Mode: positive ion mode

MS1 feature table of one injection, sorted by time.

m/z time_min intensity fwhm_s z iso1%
581.392 16.19 6.5e1 5 - -
549.394 16.19 4.6e1 5 - -
419.280 16.19 4.6e1 5 - -
646.396 16.19 4.3e1 5 - -
535.376 16.19 4.1e1 5 - -
673.418 16.19 3.9e1 8 - -
619.423 16.19 3.3e1 4 - -
645.397 16.19 3.2e1 5 - -
568.417 16.19 1.3e2 4 - -
102.126 16.19 9.5e1 60 - -
383.247 16.19 8.8e1 8 - -
367.254 16.19 8.8e1 5 - -
566.402 16.19 5.1e1 4 - -
177.050 16.19 4.5e1 7 - -
785.463 16.19 4.5e1 5 - -
407.249 16.19 4.2e1 7 - -
557.396 16.19 4.1e1 8 - -
375.252 16.19 4.0e1 5 - -
368.252 16.19 3.9e1 4 - -
647.394 16.19 3.8e1 4 - -
565.388 16.20 9.0e1 4 - -
349.244 16.20 8.9e1 4 - -
674.428 16.20 7.3e1 4 1 59
582.393 16.20 4.7e1 4 - -
301.209 16.20 3.5e1 5 - -
591.482 16.21 8.8e1 3 - -
283.199 16.21 5.2e1 6 - -
570.486 16.21 4.8e1 5 - -
690.455 16.21 4.4e1 3 - -
518.325 16.21 3.9e1 4 - -
513.371 16.21 3.7e1 6 - -
746.580 16.21 3.2e1 3 - -
105.953 16.21 3.1e1 5 - -
754.496 16.24 8.1e1 3 - -
515.845 16.24 4.5e1 6 - -
969.652 16.25 4.2e1 4 1 66
964.698 16.25 3.6e1 4 - -
257.126 16.26 4.5e1 5 - -
920.677 16.26 3.6e1 4 - -
1251.527 16.27 7.2e1 6 1 65
